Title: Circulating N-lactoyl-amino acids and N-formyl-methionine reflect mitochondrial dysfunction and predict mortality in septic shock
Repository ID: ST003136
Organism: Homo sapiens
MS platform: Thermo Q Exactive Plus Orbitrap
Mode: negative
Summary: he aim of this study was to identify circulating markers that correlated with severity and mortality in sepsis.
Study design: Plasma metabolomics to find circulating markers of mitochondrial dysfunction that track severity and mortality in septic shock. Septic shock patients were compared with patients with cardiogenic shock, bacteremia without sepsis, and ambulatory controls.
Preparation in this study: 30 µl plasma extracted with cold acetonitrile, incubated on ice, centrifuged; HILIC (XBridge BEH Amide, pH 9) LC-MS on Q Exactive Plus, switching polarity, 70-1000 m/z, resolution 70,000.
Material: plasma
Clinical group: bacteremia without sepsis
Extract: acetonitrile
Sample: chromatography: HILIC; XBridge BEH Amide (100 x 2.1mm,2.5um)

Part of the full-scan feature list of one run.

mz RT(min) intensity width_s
146.061 1.46 1.3e6 3
238.969 1.46 1.2e6 3
295.228 1.46 1.1e6 5
253.043 1.46 1.1e6 5
252.031 1.46 9.9e5 5
225.060 1.46 9.7e5 5
221.155 1.46 9.1e5 6
115.076 1.46 8.5e5 7
583.257 1.46 7.8e5 5
226.190 1.46 7.6e5 3
252.035 1.46 7.0e5 5
255.044 1.46 6.5e5 3
193.090 1.46 6.4e5 5
187.061 1.46 5.0e5 5
301.129 1.46 4.9e5 6
153.023 1.46 4.8e5 5
231.052 1.46 3.9e5 5
241.145 1.46 3.7e5 3
201.077 1.46 3.7e5 6
575.469 1.46 3.7e5 5
169.014 1.46 3.5e5 5
251.913 1.46 3.1e5 5
126.017 1.46 2.6e5 12
473.364 1.46 2.6e5 7
209.155 1.46 2.0e5 5
272.232 1.46 2.0e5 7
108.046 1.46 2.0e5 5
331.122 1.46 1.9e5 6
300.638 1.46 1.8e5 5
122.033 1.46 1.7e5 8
179.038 1.46 1.6e5 5
577.483 1.46 1.5e5 5
270.216 1.46 1.5e5 5
420.167 1.46 1.4e5 5
112.988 1.46 1.3e5 5
159.994 1.46 1.2e5 8
233.013 1.47 1.3e6 9
297.138 1.47 1.2e6 5
327.160 1.47 1.2e6 6
94.030 1.47 1.1e6 5
417.192 1.47 9.7e5 6
185.028 1.47 7.6e5 7
293.213 1.47 6.8e5 5
225.070 1.47 6.7e5 6
593.479 1.47 6.2e5 8
318.208 1.47 5.5e5 6
178.087 1.47 5.4e5 6
183.103 1.47 5.2e5 6
325.145 1.47 4.7e5 6
185.155 1.47 4.4e5 6
595.495 1.47 4.3e5 8
111.009 1.47 4.3e5 6
178.992 1.47 4.2e5 6
357.171 1.47 3.1e5 6
231.022 1.47 2.9e5 6
146.025 1.47 2.8e5 5
211.061 1.47 2.6e5 7
410.049 1.47 2.5e5 5
312.823 1.47 2.4e5 121
313.120 1.47 1.7e5 15
852.612 1.49 6.8e5 6
317.124 1.49 5.8e5 8
866.592 1.49 5.7e5 6
864.576 1.49 4.1e5 6
824.583 1.49 3.9e5 6
149.134 1.49 3.5e5 6
267.197 1.49 3.2e5 7
850.597 1.49 2.9e5 5
219.139 1.49 2.9e5 6
159.118 1.49 2.6e5 6
218.013 1.49 2.5e5 8
205.124 1.49 2.3e5 5
147.020 1.49 2.1e5 5
265.181 1.49 1.7e5 7
227.165 1.49 1.2e5 8
232.029 1.49 1.1e5 6
260.024 1.51 1.3e6 9
284.223 1.51 1.2e6 7
271.228 1.51 9.6e5 8
480.279 1.51 6.9e5 7
868.607 1.51 6.0e5 7
142.051 1.51 6.0e5 8
236.106 1.51 4.8e5 5
445.332 1.51 3.8e5 8
209.118 1.51 3.6e5 6
826.597 1.51 3.6e5 6
191.108 1.51 3.1e5 13
245.093 1.51 2.3e5 6
838.560 1.51 2.2e5 7
309.171 1.51 2.0e5 8
108.022 1.51 1.9e5 9
772.529 1.51 1.8e5 6
136.017 1.51 1.7e5 6
181.124 1.51 1.7e5 7
282.208 1.51 1.5e5 7
482.295 1.51 1.2e5 5
519.405 1.51 1.1e5 8
180.067 1.51 1.0e5 5
380.081 1.53 1.3e6 6
222.992 1.53 1.1e6 10
152.986 1.53 9.6e5 9
173.072 1.53 6.9e5 8
135.056 1.53 6.2e5 12
598.208 1.53 6.1e5 6
748.529 1.53 5.6e5 5
197.046 1.53 4.5e5 8
825.580 1.53 4.2e5 7
329.176 1.53 3.7e5 7
722.514 1.53 3.4e5 5
746.514 1.53 2.7e5 5
750.543 1.53 2.7e5 5
823.560 1.53 2.1e5 5
591.463 1.53 2.0e5 10
225.112 1.53 1.9e5 12
293.630 1.53 1.9e5 9
107.038 1.53 1.4e5 9
395.163 1.53 1.2e5 5
139.007 1.53 1.2e5 5
324.068 1.55 8.2e5 7
390.059 1.55 5.9e5 7
191.002 1.55 4.0e5 6
280.078 1.55 4.0e5 7
147.118 1.55 3.4e5 8
155.071 1.55 3.2e5 9
766.539 1.55 2.6e5 5
814.561 1.55 2.6e5 8
495.102 1.55 2.3e5 5
724.529 1.55 2.0e5 5
437.114 1.55 1.4e5 5
330.032 1.57 1.2e6 7
385.169 1.57 1.2e6 7
134.061 1.57 1.2e6 6
540.337 1.57 9.8e5 5
742.540 1.57 9.0e5 6
740.524 1.57 8.9e5 5
799.561 1.57 7.8e5 8
427.145 1.57 7.4e5 5
73.516 1.57 6.5e5 7
790.561 1.57 5.6e5 8
827.594 1.57 3.7e5 8
171.012 1.57 3.7e5 6
489.323 1.57 3.4e5 6
180.103 1.57 3.0e5 5
371.150 1.57 2.9e5 6
92.051 1.57 2.4e5 8
247.073 1.57 1.7e5 5
194.082 1.57 1.5e5 5
379.072 1.57 1.5e5 10
203.997 1.59 1.2e6 12
82.954 1.59 1.0e6 6
155.108 1.59 9.7e5 7
420.055 1.59 8.9e5 6
96.960 1.59 6.0e5 6
440.059 1.59 5.5e5 6
194.046 1.59 4.1e5 5
332.029 1.59 4.0e5 6
801.576 1.59 3.9e5 7
714.508 1.59 3.9e5 5
625.095 1.59 3.3e5 6
84.951 1.59 3.3e5 6
614.203 1.59 3.1e5 6
232.119 1.59 3.0e5 5
442.191 1.59 3.0e5 3
201.113 1.59 2.6e5 10
126.987 1.59 2.4e5 3
293.034 1.59 1.8e5 8
179.035 1.59 1.6e5 7
480.181 1.59 1.5e5 12
453.232 1.59 1.4e5 5
387.185 1.59 1.3e5 5
232.059 1.61 1.1e6 6
509.289 1.61 9.0e5 3
183.066 1.61 7.8e5 6
293.140 1.61 7.7e5 6
373.166 1.61 7.6e5 6
239.165 1.61 7.5e5 12
885.550 1.61 6.6e5 5
91.056 1.61 6.4e5 3
121.102 1.61 6.3e5 5
359.187 1.61 6.3e5 6
253.145 1.61 6.2e5 5
431.317 1.61 6.1e5 6
861.550 1.61 5.7e5 3
445.281 1.61 5.4e5 5
241.087 1.61 5.3e5 5
315.254 1.61 5.2e5 5
163.077 1.61 5.2e5 10
221.082 1.61 5.0e5 3
278.607 1.61 4.9e5 6
169.066 1.61 4.9e5 5
101.025 1.61 4.9e5 10
537.416 1.61 4.4e5 6
221.118 1.61 4.2e5 3
402.192 1.61 4.1e5 9
531.299 1.61 3.7e5 5
201.150 1.61 3.7e5 3
286.623 1.61 3.6e5 8
254.061 1.61 3.5e5 5
199.098 1.61 3.4e5 7
243.197 1.61 3.4e5 5
443.176 1.61 3.4e5 7
445.296 1.61 3.3e5 8
378.017 1.61 3.2e5 7
274.149 1.61 3.0e5 5
494.259 1.61 3.0e5 3
181.087 1.61 2.9e5 3
313.238 1.61 2.7e5 6
562.252 1.61 2.6e5 5
332.187 1.61 2.5e5 5
287.223 1.61 2.4e5 14
289.131 1.61 2.2e5 6
285.207 1.61 2.0e5 7
349.152 1.61 1.9e5 5
427.285 1.61 1.7e5 8
535.400 1.61 1.5e5 5
255.114 1.61 8.8e4 9
411.203 1.63 1.2e6 5
556.331 1.63 1.1e6 5
426.265 1.63 9.5e5 5
211.134 1.63 8.7e5 6
170.074 1.63 8.2e5 5
127.051 1.63 8.0e5 5
98.025 1.63 7.4e5 10
326.083 1.63 7.3e5 5
108.045 1.63 6.8e5 13
205.135 1.63 5.7e5 6
496.274 1.63 5.4e5 8
443.266 1.63 5.1e5 5
208.976 1.63 4.9e5 7
759.566 1.63 4.1e5 6
173.118 1.63 4.0e5 7
637.396 1.63 3.8e5 5
158.037 1.63 3.5e5 5
281.619 1.63 3.1e5 6
311.223 1.63 3.0e5 6
168.043 1.63 3.0e5 6
183.043 1.63 2.8e5 10
225.125 1.63 2.4e5 6
129.050 1.63 2.3e5 6
457.154 1.63 1.6e5 19
733.551 1.63 1.5e5 6
249.008 1.63 1.3e5 8
358.087 1.63 1.2e5 12
259.109 1.63 1.1e5 8
259.191 1.63 1.1e5 7
159.103 1.65 1.2e6 8
204.981 1.65 1.0e6 10
314.097 1.65 6.8e5 7
424.119 1.65 5.7e5 6
761.581 1.65 5.2e5 6
577.375 1.65 3.2e5 6
328.232 1.65 2.7e5 5
355.168 1.65 2.4e5 3
573.344 1.65 1.5e5 5
435.203 1.65 1.4e5 6
125.036 1.65 1.4e5 11
329.234 1.65 1.3e5 10
263.129 1.65 1.2e5 7
447.297 1.65 9.5e4 7
213.044 1.65 8.2e4 7
178.051 1.65 7.1e4 16
542.145 1.67 8.8e5 5
87.045 1.67 6.9e5 41
111.009 1.67 6.5e5 21
159.030 1.67 6.1e5 16
183.030 1.67 5.8e5 6
229.072 1.67 4.9e5 6
177.040 1.67 4.6e5 11
173.046 1.67 3.5e5 18
182.997 1.67 2.5e5 16
266.086 1.67 2.0e5 3
202.087 1.67 1.6e5 5
355.072 1.67 1.3e5 5
336.160 1.67 1.1e5 5
223.098 1.67 7.7e4 18
397.223 1.69 8.6e5 5
563.347 1.69 8.4e5 6
390.077 1.69 5.9e5 7
602.347 1.69 3.7e5 5
491.265 1.69 3.1e5 5
242.049 1.69 2.9e5 16
404.208 1.69 2.9e5 5
425.201 1.69 2.6e5 14
255.621 1.69 2.5e5 3
565.363 1.69 1.9e5 5
361.203 1.69 1.9e5 8
253.135 1.69 1.9e5 7
461.276 1.69 1.5e5 5
506.325 1.69 1.3e5 3
112.988 1.69 1.3e5 6
223.170 1.69 1.2e5 6
447.275 1.69 1.1e5 5
436.284 1.69 1.1e5 6
268.040 1.69 1.0e5 11
182.059 1.69 8.8e4 8
229.145 1.69 8.8e4 9
123.902 1.69 7.2e4 21
537.331 1.71 1.1e6 6
561.331 1.71 8.3e5 5
479.177 1.71 5.8e5 6
424.198 1.71 5.2e5 11
480.310 1.71 4.9e5 6
449.255 1.71 4.2e5 4
347.171 1.71 3.4e5 6
344.052 1.71 3.0e5 5
510.253 1.71 2.4e5 7
387.254 1.71 2.1e5 5
460.000 1.71 2.1e5 9
300.200 1.71 2.0e5 5
458.003 1.71 2.0e5 12
182.127 1.71 2.0e5 11
583.337 1.71 1.4e5 5
422.183 1.71 1.3e5 8
524.279 1.71 1.3e5 5
653.391 1.71 1.3e5 9
624.388 1.71 1.2e5 5
500.100 1.71 1.2e5 7
568.363 1.71 1.1e5 5
566.347 1.71 1.1e5 5
481.281 1.71 9.8e4 5
261.631 1.71 8.6e4 5
417.250 1.71 8.6e4 5
552.331 1.73 5.3e5 6
486.121 1.73 4.2e5 8
557.320 1.73 1.9e5 5
581.322 1.73 1.5e5 6
512.269 1.73 1.3e5 9
110.976 1.73 1.3e5 12
327.154 1.73 1.2e5 8
657.332 1.73 9.7e4 6
377.092 1.75 7.2e4 8
146.966 1.76 4.6e5 7
452.279 1.76 3.1e5 6
438.177 1.76 9.7e4 6
526.315 1.76 7.6e4 6
394.056 1.78 6.3e5 11
129.007 1.78 2.3e5 12
129.104 1.78 1.9e5 18
225.008 1.78 1.3e5 14
181.963 1.78 1.1e5 6
191.056 1.78 8.9e4 9
156.991 1.80 2.7e5 99
129.052 1.80 2.5e5 8
211.059 1.80 1.7e5 13
409.083 1.80 6.6e4 7
489.263 1.80 6.5e4 5
179.058 1.82 1.0e6 14
169.018 1.82 7.4e5 11
95.025 1.82 2.4e5 106
129.031 1.82 1.7e5 8
223.065 1.82 1.4e5 8
138.020 1.82 1.4e5 19
461.124 1.82 1.2e5 9
427.269 1.82 1.1e5 6
305.126 1.82 7.3e4 18
148.041 1.82 7.3e4 56
282.992 1.82 6.2e4 12
457.026 1.82 6.1e4 6
114.020 1.84 6.6e5 12
117.030 1.84 3.1e5 12
228.034 1.84 2.4e5 20
153.019 1.84 2.0e5 12
200.057 1.84 1.1e5 9
557.335 1.84 9.9e4 6
139.040 1.84 9.8e4 31
997.587 1.84 9.1e4 5
861.550 1.84 8.1e4 6
580.293 1.84 7.6e4 14
140.035 1.84 7.4e4 13
158.090 1.84 6.2e4 14
498.658 1.84 6.2e4 5
579.150 1.84 6.2e4 5
222.114 1.84 6.1e4 13
179.995 1.86 1.3e6 15
331.061 1.86 7.4e5 11
223.985 1.86 6.2e5 15
268.998 1.86 5.2e5 11
164.986 1.86 2.9e5 15
281.977 1.86 1.5e5 12
283.975 1.86 1.4e5 17
220.976 1.86 9.8e4 15
141.019 1.86 7.5e4 12
135.007 1.86 7.4e4 17
225.981 1.86 6.1e4 13
85.066 1.86 6.1e4 8
373.046 1.88 7.7e5 17
150.002 1.88 2.5e5 24
487.070 1.88 2.1e5 8
199.018 1.88 2.0e5 11
171.103 1.88 1.5e5 46
463.307 1.88 1.2e5 18
243.056 1.88 1.1e5 11
447.108 1.88 9.5e4 7
115.036 1.88 9.0e4 7
355.168 1.88 7.2e4 25
558.140 1.88 6.3e4 7
209.046 1.90 7.8e5 19
397.223 1.90 2.9e5 29
534.049 1.90 2.7e5 12
211.084 1.90 2.4e5 14
